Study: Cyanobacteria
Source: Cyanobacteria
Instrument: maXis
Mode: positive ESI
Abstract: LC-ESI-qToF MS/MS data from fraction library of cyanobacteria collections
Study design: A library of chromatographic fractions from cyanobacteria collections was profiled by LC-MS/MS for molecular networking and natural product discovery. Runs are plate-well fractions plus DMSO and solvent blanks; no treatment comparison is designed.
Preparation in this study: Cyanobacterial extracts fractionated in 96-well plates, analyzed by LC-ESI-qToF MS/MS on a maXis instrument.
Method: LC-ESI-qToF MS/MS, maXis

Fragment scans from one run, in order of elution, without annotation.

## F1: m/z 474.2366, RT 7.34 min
93.071	53
95.050	49
135.004	56
163.893	44
168.059	49
177.094	51
206.197	47
308.142	45
322.163	52
325.178	54
345.083	47
358.121	45
367.171	54
390.188	46
399.183	54
402.298	78
409.278	46
412.255	44
421.221	47
428.749	50
438.274	1000
439.279	454
440.272	294
441.278	48
454.336	45
459.295	45
470.137	44
472.401	47

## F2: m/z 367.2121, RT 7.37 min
94.074	86
109.106	89
111.113	150
127.059	112
128.061	76
129.061	77
145.065	77
159.115	128
183.138	81
204.068	104
210.983	76
214.064	90
277.182	105
286.098	89
301.146	89
309.206	386
311.209	77
323.096	84
326.957	86
329.076	82
329.184	82
345.190	86
358.245	77
365.102	84
365.177	127
365.268	82
365.277	84
365.317	1000

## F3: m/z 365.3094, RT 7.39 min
93.073	82
105.074	88
109.106	81
111.113	93
130.053	82
141.075	103
142.081	137
157.101	1000
158.104	77
158.967	84
159.117	537
161.135	90
203.173	95
205.198	79
223.061	90
223.135	117
235.132	104
239.178	97
243.134	79
277.184	200
295.226	82
299.194	82
309.207	132
313.711	103
323.229	88
362.238	123
363.160	159
363.251	247

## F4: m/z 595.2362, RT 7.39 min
135.008	118
199.095	125
201.130	127
227.130	135
230.113	120
235.145	189
257.098	118
309.212	191
318.235	164
427.362	127
461.196	243
462.201	154
476.219	135
493.152	118
495.226	123
502.905	118
507.184	157
507.239	179
508.233	127
535.230	1000
536.234	370
537.236	186
552.236	162
567.259	140
568.258	240
577.229	118
593.370	360
593.401	390

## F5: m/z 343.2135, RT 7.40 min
105.070	371
109.065	431
110.057	492
189.130	362
193.125	311
197.131	388
202.162	302
212.057	311
215.099	319
237.222	457
238.222	362
277.008	388
281.188	414
282.286	492
283.281	422
294.210	328
301.144	396
303.156	379
304.974	311
305.131	311
325.277	354
327.198	276
336.238	466
341.171	1000
341.228	448

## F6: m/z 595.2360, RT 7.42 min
173.058	67
309.199	66
421.200	67
434.211	66
435.213	122
448.191	68
449.199	66
450.204	65
462.205	224
463.209	79
463.257	69
479.210	67
489.224	64
491.248	83
493.217	73
494.227	115
495.238	68
507.201	114
507.237	257
535.233	1000
536.233	245
537.241	137
567.258	127
568.266	76
580.342	66
592.402	107
593.369	354
593.399	203

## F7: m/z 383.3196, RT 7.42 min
97.102	95
133.101	109
135.951	105
137.058	95
146.108	101
157.102	186
165.014	95
169.101	188
171.116	99
177.125	101
179.066	161
182.107	124
183.116	148
185.138	99
197.135	142
200.149	109
211.067	101
212.151	196
217.159	142
224.159	99
225.168	97
239.175	144
243.178	118
281.219	105
309.206	159
323.229	175
365.321	1000
366.325	163

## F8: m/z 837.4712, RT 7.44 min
158.965	209
185.039	240
345.236	236
357.150	323
394.655	272
414.177	220
429.177	279
436.216	220
440.859	232
442.214	220
447.200	213
449.391	213
467.188	268
495.272	232
526.267	272
591.310	283
592.306	331
592.358	217
637.315	555
638.321	307
653.370	268
661.373	264
719.367	327
749.398	1000
819.495	303
820.507	256
834.458	260
835.478	307

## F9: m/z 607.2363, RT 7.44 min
109.101	148
183.090	177
202.049	161
265.972	174
349.173	196
352.274	170
355.201	148
385.228	170
433.201	158
446.201	167
447.218	244
448.226	167
461.207	158
475.207	222
476.224	309
491.214	164
505.198	154
519.242	579
520.227	331
547.234	1000
548.234	495
549.464	151
550.224	180
579.262	935
580.268	251
596.239	148
603.404	145
605.419	248

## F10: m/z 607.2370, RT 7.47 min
289.224	118
434.195	190
446.206	138
447.218	180
448.219	211
474.200	308
474.234	343
475.209	388
476.215	227
487.211	126
490.233	196
491.202	143
506.227	140
519.239	864
520.243	289
521.240	295
533.218	196
533.805	143
547.234	1000
548.238	700
550.229	169
551.263	308
575.269	132
577.230	130
578.198	136
579.261	899
580.262	283
605.370	130

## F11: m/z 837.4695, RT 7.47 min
226.962	331
301.089	527
333.206	314
335.218	373
357.154	408
367.126	302
395.241	314
399.136	331
426.211	308
437.191	337
453.176	325
473.197	325
500.219	302
526.275	343
539.271	550
547.232	337
598.293	314
630.447	343
638.328	568
649.314	302
661.324	781
692.397	343
731.404	420
732.390	580
749.412	1000
749.475	408
750.417	675
835.490	544

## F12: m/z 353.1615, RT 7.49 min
123.117	104
171.006	184
189.016	229
195.100	106
211.128	115
220.126	108
226.951	100
239.139	100
246.189	117
247.130	119
271.093	545
272.098	279
273.177	175
280.155	104
285.174	130
286.180	104
312.119	113
315.162	102
317.154	115
318.091	110
331.160	134
336.246	108
336.297	123
349.177	106
351.185	167
351.214	134
351.250	1000
351.313	119

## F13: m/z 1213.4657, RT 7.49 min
309.122	21
309.216	23
575.198	34
575.241	30
605.210	20
607.255	1000
608.259	428
609.262	107
610.295	21
765.961	23
951.404	24
1048.428	23

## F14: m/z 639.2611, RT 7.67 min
56.925	236
147.091	224
213.067	219
227.137	211
241.143	215
299.147	219
309.142	228
309.203	264
313.204	301
347.249	288
355.220	248
376.315	232
400.229	244
474.388	260
477.323	264
478.191	276
491.208	288
531.351	232
551.228	297
558.842	228
579.259	1000
580.262	606
611.250	293
612.284	224
637.263	374
637.308	317
637.398	374
637.440	264

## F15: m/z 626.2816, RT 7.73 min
133.105	38
251.062	40
344.174	37
373.192	42
472.898	46
488.229	60
517.259	78
518.274	65
519.254	40
533.255	114
534.265	51
535.231	65
546.248	54
547.268	45
550.271	39
551.261	46
552.266	49
553.222	38
561.248	588
562.252	375
563.259	142
564.256	57
565.267	42
574.249	49
605.280	54
623.284	1000
623.386	55
624.289	611

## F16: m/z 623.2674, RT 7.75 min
145.099	25
325.803	24
460.224	24
473.203	41
473.217	31
487.241	48
488.217	36
491.239	36
492.253	27
493.261	31
505.266	33
515.251	24
517.258	124
518.260	86
519.255	24
521.325	29
533.257	118
534.258	56
543.240	42
546.257	56
548.266	33
561.250	1000
562.254	540
563.259	221
564.259	39
573.242	50
605.273	37
620.397	26

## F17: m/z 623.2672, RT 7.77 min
461.237	39
473.191	45
474.236	25
487.249	29
500.237	21
505.260	22
515.243	22
517.259	95
518.263	24
533.255	111
534.259	30
546.267	30
547.269	23
561.251	1000
562.253	417
563.259	151
564.269	37
573.248	61
574.250	21
605.274	36
621.362	22

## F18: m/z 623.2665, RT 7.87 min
226.952	103
465.230	97
474.198	114
475.260	91
476.212	90
490.236	165
491.242	144
495.270	105
503.232	123
507.239	133
508.241	103
519.240	159
520.245	88
521.255	232
522.283	102
535.241	102
547.228	352
548.230	156
563.267	238
564.264	277
567.258	305
568.271	124
577.273	87
581.273	102
592.261	111
593.274	153
606.279	108
621.272	1000

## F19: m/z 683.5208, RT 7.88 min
95.050	39
142.090	42
175.963	44
179.139	38
187.111	47
193.095	47
237.109	40
237.149	39
289.136	44
313.272	43
315.169	39
319.223	39
337.096	43
337.276	46
345.245	74
347.251	44
353.265	1000
353.341	40
354.268	230
355.272	71
356.955	41
357.160	46
479.918	75
515.399	62
608.145	38
680.458	52
681.419	41
681.900	52

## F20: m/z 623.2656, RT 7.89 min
211.064	54
226.949	112
277.072	50
283.991	53
345.245	63
433.291	49
492.218	60
493.263	52
500.788	48
507.234	71
517.352	48
519.234	113
543.977	56
547.232	162
548.240	126
549.250	73
552.332	55
561.250	57
563.265	194
564.265	50
567.260	107
568.260	65
594.290	55
595.284	48
620.371	65
621.270	1000
621.403	91
621.498	51

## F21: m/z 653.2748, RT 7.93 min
190.087	324
226.957	296
231.101	291
259.129	268
273.189	307
369.233	274
370.232	296
381.152	274
431.213	313
431.246	318
478.767	268
479.250	464
486.243	274
507.242	419
547.220	464
552.257	291
565.280	274
579.259	302
580.269	715
581.281	804
593.275	1000
593.317	274
594.275	358
595.294	380
604.299	291
606.821	291
649.435	296
651.261	274

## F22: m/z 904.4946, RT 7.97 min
124.997	97
166.084	107
179.113	134
221.056	101
227.101	112
288.929	110
301.084	99
331.156	168
356.150	103
379.189	105
394.157	112
412.172	136
444.197	156
445.196	191
467.177	101
484.184	278
485.183	116
537.244	114
571.295	195
593.274	643
594.276	312
595.284	233
611.291	215
708.336	1000
709.344	367
710.333	288
814.736	103
854.852	105

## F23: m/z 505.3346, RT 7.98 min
117.070	712
149.096	729
175.077	661
184.104	780
185.026	712
215.083	526
265.222	678
275.117	661
287.149	864
307.098	763
314.279	729
321.239	746
323.154	695
378.898	644
387.818	695
392.172	627
393.233	593
405.090	678
419.251	610
431.147	610
433.332	780
449.783	1000
457.285	593
463.176	712
465.329	763
467.164	593
485.791	678
503.387	508

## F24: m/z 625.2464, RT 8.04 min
329.186	264
346.242	333
407.222	322
421.237	261
451.215	897
452.216	333
462.244	306
465.233	513
466.238	763
467.239	360
468.237	268
476.251	326
477.227	345
491.206	410
492.212	533
493.262	663
494.258	463
503.240	548
509.215	391
521.255	1000
522.261	352
537.252	594
538.252	686
539.262	414
547.227	448
548.231	448
565.242	943
623.370	364

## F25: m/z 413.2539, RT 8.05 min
129.983	544
133.096	608
140.076	709
143.024	532
143.081	608
145.099	557
213.169	468
215.146	671
227.182	506
270.054	456
271.164	582
284.301	595
313.127	620
326.217	595
332.215	494
345.243	1000
381.328	443
385.341	544
393.344	608
395.277	557
395.309	722
406.935	456
410.238	506
410.322	532
411.167	481
411.349	392

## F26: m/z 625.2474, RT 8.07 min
420.229	84
421.237	94
451.211	361
452.217	223
465.229	325
466.235	344
467.241	125
477.265	108
479.244	113
492.215	219
493.258	262
494.264	184
503.245	248
504.247	250
521.256	341
522.259	163
523.237	240
524.237	97
537.248	139
538.259	1000
539.260	243
547.233	139
548.243	113
565.246	449
566.249	268
567.254	103
581.275	131
607.260	101

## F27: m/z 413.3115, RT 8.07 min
95.087	697
129.066	591
149.060	682
153.059	606
163.120	576
193.082	591
209.152	682
215.102	773
227.065	758
272.171	621
279.942	955
315.077	910
327.080	727
341.117	848
341.209	591
348.192	1000
349.181	621
351.084	621
353.302	712
355.243	606
366.257	652
375.286	712
380.664	743
381.312	621
391.184	652
394.320	697
395.312	727
411.311	743

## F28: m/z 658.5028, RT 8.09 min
144.101	150
149.133	150
153.099	176
220.941	155
226.951	189
236.148	1000
237.157	347
311.172	158
313.279	281
329.102	142
347.246	142
353.222	142
373.269	142
397.698	155
402.276	215
420.294	724
421.295	197
456.367	231
457.372	236
474.376	985
475.384	197
476.381	186
527.195	152
528.326	192
586.247	155
650.319	168
655.416	333
656.454	158

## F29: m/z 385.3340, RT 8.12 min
109.101	230
147.113	255
151.149	413
159.117	250
165.159	337
166.056	245
171.113	255
173.134	230
179.180	301
187.151	296
191.085	270
199.146	424
209.155	260
213.162	408
215.187	265
227.179	240
273.229	240
292.146	260
305.176	301
309.204	648
317.899	250
327.217	230
330.331	321
337.192	235
343.229	413
367.337	1000
368.341	505
383.235	240

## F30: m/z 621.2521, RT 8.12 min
421.241	148
451.213	496
452.221	135
465.227	194
466.230	381
470.169	138
475.205	187
476.253	131
477.264	264
488.206	176
491.200	131
492.223	348
493.256	297
494.269	219
503.241	284
506.249	135
521.258	383
523.240	284
534.265	135
537.246	191
538.253	1000
547.237	185
561.251	230
562.248	200
563.249	157
564.237	174
565.250	520
607.248	140

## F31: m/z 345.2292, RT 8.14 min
143.083	425
151.095	442
157.108	525
174.133	358
179.111	408
183.120	400
187.032	383
195.084	383
204.151	392
205.128	433
208.951	383
252.139	383
255.125	450
256.292	516
267.174	475
270.251	392
303.221	458
305.156	375
314.177	442
327.196	367
329.265	433
331.261	383
334.708	458
335.200	417
342.289	467
343.142	367
343.190	425
343.219	1000

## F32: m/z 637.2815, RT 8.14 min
320.142	81
417.274	72
461.232	84
465.231	78
473.183	63
478.316	70
493.261	162
494.270	77
515.236	102
517.265	75
519.256	62
525.242	61
534.255	77
546.253	67
551.265	81
561.247	1000
562.250	637
563.262	135
564.274	77
565.277	110
566.291	231
567.292	79
575.269	126
576.252	145
579.295	77
589.256	63
602.262	66
635.287	626

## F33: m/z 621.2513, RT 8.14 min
95.085	194
167.112	218
177.127	202
180.138	206
185.140	230
205.014	242
233.188	313
236.115	198
300.032	214
353.202	206
353.269	210
355.172	214
393.242	194
441.261	198
460.227	341
465.217	206
473.214	242
488.240	218
521.254	218
534.250	234
543.258	353
561.246	1000
562.252	500
563.267	377
564.264	226
565.247	262
594.281	321
603.415	218

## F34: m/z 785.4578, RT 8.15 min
96.089	482
121.105	463
151.072	407
175.106	463
178.993	417
184.072	417
199.079	426
236.151	426
249.180	435
266.148	537
283.114	398
291.123	482
301.150	445
307.228	657
310.134	417
317.218	463
381.247	472
491.266	1000
492.253	611
507.340	426
515.206	482
517.336	417
519.198	407
535.298	657
536.311	843
551.029	426
587.294	407
783.444	574

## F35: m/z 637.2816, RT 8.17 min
120.038	70
177.052	66
294.948	72
345.120	68
362.925	109
445.198	87
503.241	78
515.237	76
518.270	72
519.245	76
533.254	209
534.250	203
544.241	77
561.246	516
561.314	68
562.251	291
563.257	85
575.268	168
576.263	159
577.269	112
578.284	93
593.277	77
594.269	75
601.294	71
634.405	68
635.217	77
635.287	1000
635.367	74

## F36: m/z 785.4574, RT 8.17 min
123.118	126
127.079	117
159.086	110
174.059	107
184.077	100
184.907	140
185.931	105
215.190	124
226.952	121
242.155	103
246.120	112
281.205	135
317.125	117
317.205	112
437.239	142
451.147	138
474.381	219
491.260	1000
492.265	254
535.287	261
586.304	103
587.355	121
621.444	103
623.428	107
696.492	126
760.078	105
783.454	187
783.565	103

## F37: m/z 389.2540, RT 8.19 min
97.098	47
110.037	52
124.042	49
125.097	50
134.032	48
149.026	46
167.035	75
172.992	59
193.123	61
234.158	48
251.164	76
260.171	132
261.177	47
263.161	1000
264.165	70
266.884	54
277.194	53
278.189	50
301.175	124
302.185	62
303.188	90
310.206	54
349.214	52
357.221	55
370.175	63
371.255	58
387.179	107
387.233	66

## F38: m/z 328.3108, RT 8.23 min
99.107	480
109.055	532
153.032	688
163.074	532
184.099	532
268.275	636
274.181	545
285.284	598
308.216	662
310.309	468
311.295	1000
313.277	545
323.197	688
326.312	507

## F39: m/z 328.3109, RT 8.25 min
95.085	132
97.109	148
109.101	99
123.117	107
125.014	107
125.128	129
153.162	148
159.053	157
161.133	102
199.115	222
199.846	99
221.145	126
232.179	121
237.146	110
253.179	129
267.070	102
267.267	195
268.180	99
285.166	146
285.277	110
286.278	135
310.094	110
310.311	256
311.296	1000
312.296	132
313.172	110
313.307	104
314.201	159

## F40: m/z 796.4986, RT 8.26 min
135.122	195
215.177	202
277.211	189
307.227	473
347.079	189
371.168	255
384.170	195
389.268	182
473.316	185
491.261	321
492.256	258
527.382	195
551.288	278
563.286	351
584.445	199
598.429	248
605.324	318
647.439	192
673.385	271
675.366	311
691.399	179
713.437	232
715.407	566
731.018	195
755.434	1000
756.425	261
793.487	182
794.684	179

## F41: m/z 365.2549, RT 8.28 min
110.031	157
133.096	139
149.092	552
151.076	194
161.095	149
181.060	142
221.151	269
222.162	361
224.165	132
226.956	254
237.152	122
238.152	122
247.167	127
251.162	191
261.217	122
263.161	1000
264.173	127
273.094	124
285.226	152
299.196	284
320.266	182
323.223	152
333.122	124
342.133	147
347.255	390
348.264	174
349.203	124
363.166	226

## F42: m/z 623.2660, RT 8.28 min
177.131	168
228.110	165
261.193	222
280.161	168
417.724	203
477.229	260
504.242	197
513.241	279
515.251	400
521.240	197
531.247	229
533.245	391
534.257	359
549.264	168
550.250	397
551.266	270
559.231	264
561.244	235
562.256	184
577.248	222
583.301	184
594.264	168
605.274	292
605.367	213
606.270	225
621.274	1000
621.374	194
621.414	194

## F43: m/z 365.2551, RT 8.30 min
56.966	53
116.133	48
149.094	101
153.086	46
158.964	102
193.119	46
221.153	79
222.159	109
223.167	117
226.950	67
234.165	56
237.146	52
251.165	65
252.169	56
261.225	46
263.162	1000
264.163	222
291.193	58
297.885	45
299.195	154
319.199	45
347.258	150
348.265	82
351.714	61
362.689	52
363.162	86
363.226	55
363.250	76

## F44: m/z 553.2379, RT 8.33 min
91.898	187
101.058	183
131.088	219
183.060	187
200.104	195
205.184	175
209.091	219
226.949	442
236.159	171
263.103	239
274.118	203
283.224	171
284.911	227
355.189	191
361.269	187
371.715	203
381.137	171
418.896	183
420.845	259
464.291	211
482.270	211
490.791	183
495.183	247
522.739	175
549.342	175
550.303	203
551.356	1000
551.601	175

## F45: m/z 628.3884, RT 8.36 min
175.129	584
235.216	506
268.141	596
271.075	517
283.113	607
288.917	517
313.281	618
317.161	528
321.207	629
324.231	607
341.201	517
347.193	562
349.247	584
363.246	506
400.225	685
431.234	573
487.389	596
596.355	618
597.362	562
607.438	865
610.346	573
612.314	596
615.267	517
625.268	573
625.392	540
625.917	775
626.391	719
626.436	1000

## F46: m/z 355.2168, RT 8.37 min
147.002	608
205.039	725
220.938	637
225.048	637
237.155	783
240.940	696
245.082	710
270.866	681
272.095	594
285.251	608
287.889	623
288.925	942
293.184	841
295.191	594
307.856	623
311.235	637
313.290	1000
314.294	608
321.304	681
325.875	739
331.306	710
332.310	841
333.300	623
336.296	841
352.263	652
353.141	637
353.184	666
353.260	696

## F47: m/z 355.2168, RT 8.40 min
147.113	408
187.057	430
196.063	623
201.063	398
205.119	419
220.932	398
226.945	462
261.731	602
264.960	462
275.187	398
277.284	462
288.922	871
295.281	957
299.126	580
300.139	408
302.177	495
306.255	580
313.063	419
313.291	1000
314.181	398
316.159	580
322.990	408
333.315	398
334.231	516
337.283	408
346.216	419
353.168	473
353.258	430

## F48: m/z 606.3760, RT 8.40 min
133.085	808
147.120	487
200.953	718
244.926	487
257.137	577
268.934	679
271.076	1000
288.034	641
294.931	538
336.859	590
342.814	705
350.238	538
387.297	500
406.249	692
437.144	718
452.764	577
483.269	692
495.299	603
520.254	692
531.254	603
533.391	500
559.248	551
591.250	615
591.337	513
592.257	538
595.385	551
603.916	974
604.430	679

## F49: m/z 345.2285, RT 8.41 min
147.086	553
201.156	415
227.134	426
251.154	628
269.224	404
275.118	574
275.151	585
275.237	415
279.239	500
279.263	394
287.123	394
289.719	415
304.225	404
325.272	447
337.726	458
343.224	1000

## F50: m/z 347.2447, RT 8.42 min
123.084	275
153.133	242
154.902	214
160.044	231
193.079	280
201.165	214
205.156	214
221.133	247
227.167	231
239.234	291
247.210	439
257.191	198
259.171	225
280.701	341
281.943	275
284.264	269
285.190	269
287.130	269
303.228	676
314.262	192
319.202	302
327.408	247
330.327	220
345.165	341
345.238	1000

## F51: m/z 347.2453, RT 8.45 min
135.120	490
143.070	363
147.081	451
151.093	392
189.101	451
192.835	392
200.155	343
203.143	451
211.206	412
247.204	912
261.196	657
268.986	431
270.339	431
275.127	402
285.247	382
303.229	813
304.240	490
305.253	490
308.030	392
328.192	470
329.247	382
344.252	579
345.158	1000
345.236	706
345.372	431
